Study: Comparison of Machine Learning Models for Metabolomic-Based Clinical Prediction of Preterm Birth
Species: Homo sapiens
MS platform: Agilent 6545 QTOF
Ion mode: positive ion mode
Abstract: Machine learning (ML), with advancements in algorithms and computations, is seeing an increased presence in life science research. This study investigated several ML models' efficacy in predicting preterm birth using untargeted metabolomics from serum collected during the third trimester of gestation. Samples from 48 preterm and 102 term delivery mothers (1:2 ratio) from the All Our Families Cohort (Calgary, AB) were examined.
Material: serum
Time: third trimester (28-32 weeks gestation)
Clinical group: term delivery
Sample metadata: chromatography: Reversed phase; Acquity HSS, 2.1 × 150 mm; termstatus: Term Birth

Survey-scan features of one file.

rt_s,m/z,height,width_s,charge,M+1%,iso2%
76,204.063,2.6e3,3,-,-,-
76,148.097,2.4e3,4,-,-,-
76,176.092,2.0e3,3,-,-,-
76,139.075,1.8e3,3,-,-,-
76,153.040,1.3e3,4,-,-,-
76,318.118,1.3e3,2,-,-,-
76,232.118,1.2e3,3,-,-,-
76,147.076,1.2e3,4,-,-,-
76,206.139,1.0e3,3,-,-,-
76,172.096,1.0e3,3,-,-,-
76,214.108,1.0e3,3,-,-,-
76,157.097,9.4e2,3,-,-,-
76,312.110,8.5e2,3,-,-,-
76,73.084,8.4e2,4,-,-,-
76,170.092,8.2e2,4,-,-,-
76,146.118,7.6e2,4,-,-,-
76,143.117,6.9e2,10,-,-,-
76,315.190,6.8e2,3,-,-,-
76,269.087,6.7e2,3,-,-,-
76,200.126,6.6e2,3,-,-,-
76,386.201,6.1e2,2,-,-,-
76,170.118,6.0e2,2,-,-,-
76,242.100,5.9e2,8,-,-,-
76,357.165,5.8e2,2,-,-,-
76,84.044,5.7e2,3,-,-,-
76,190.053,5.6e2,4,-,-,-
76,130.526,5.5e2,9,-,-,-
76,305.083,5.4e2,3,-,-,-
76,230.111,4.7e2,3,-,-,-
76,381.135,4.7e2,2,-,-,-
76,248.114,4.7e2,3,-,-,-
76,217.127,4.7e2,2,-,-,-
76,219.017,4.6e2,6,-,-,-
76,310.221,4.5e2,2,-,-,-
76,247.131,4.3e2,3,-,-,-
76,218.175,4.2e2,2,-,-,-
76,218.138,4.2e2,3,-,-,-
76,139.050,4.2e2,3,-,-,-
76,128.106,4.1e2,2,-,-,-
76,251.174,4.1e2,4,-,-,-
76,292.137,4.0e2,2,-,-,-
76,282.119,3.9e2,2,-,-,-
76,153.065,2.0e3,4,-,-,-
76,214.068,1.9e3,8,-,-,-
76,144.102,1.6e3,5,-,-,-
76,241.154,1.6e3,6,-,-,-
76,198.112,1.4e3,3,-,-,-
76,138.091,1.2e3,5,-,-,-
76,138.052,1.1e3,9,-,-,-
76,247.078,1.0e3,8,-,-,-
76,227.139,8.4e2,3,-,-,-
76,110.059,8.1e2,5,-,-,-
76,201.123,7.1e2,3,-,-,-
76,326.122,6.9e2,3,-,-,-
76,234.098,6.6e2,4,-,-,-
76,103.054,6.5e2,2,-,-,-
76,234.132,6.3e2,3,-,-,-
76,89.070,6.0e2,5,-,-,-
76,196.096,6.0e2,9,-,-,-
76,337.146,6.0e2,6,-,-,-
76,126.065,5.4e2,3,-,-,-
76,268.139,5.2e2,3,-,-,-
76,243.141,5.2e2,4,-,-,-
76,326.243,5.0e2,3,-,-,-
76,152.107,4.8e2,3,-,-,-
76,246.133,4.7e2,3,-,-,-
76,366.114,4.6e2,3,-,-,-
76,231.047,4.3e2,3,-,-,-
76,308.132,4.3e2,3,-,-,-
76,323.194,4.3e2,2,-,-,-
76,269.159,4.1e2,2,-,-,-
76,236.998,1.5e3,5,-,-,-
76,209.089,1.2e3,7,-,-,-
76,226.068,7.4e2,9,-,-,-
76,210.111,7.4e2,6,-,-,-
76,298.182,7.0e2,3,-,-,-
76,400.216,6.8e2,2,-,-,-
76,179.118,6.0e2,4,-,-,-
76,222.133,5.9e2,3,-,-,-
76,194.164,4.6e2,2,-,-,-
77,316.136,1.4e3,7,-,-,-
77,159.063,1.1e3,7,-,-,-
77,184.057,1.0e3,8,-,-,-
77,226.045,9.4e2,5,-,-,-
77,263.109,9.1e2,6,-,-,-
77,269.185,8.6e2,4,-,-,-
77,305.119,7.6e2,7,-,-,-
77,307.185,7.3e2,3,-,-,-
77,365.141,4.8e2,7,-,-,-
77,178.107,4.0e2,4,-,-,-
77,159.028,2.5e3,8,-,-,-
77,245.099,2.3e3,8,-,-,-
77,233.099,1.1e3,8,-,-,-
77,323.027,6.3e2,6,-,-,-
77,259.078,4.5e2,8,-,-,-
77,115.075,4.7e2,6,-,-,-
78,212.089,8.8e2,8,-,-,-
78,176.550,4.8e2,7,-,-,-
78,69.070,5.5e2,5,-,-,-
78,213.037,1.8e3,5,-,-,-
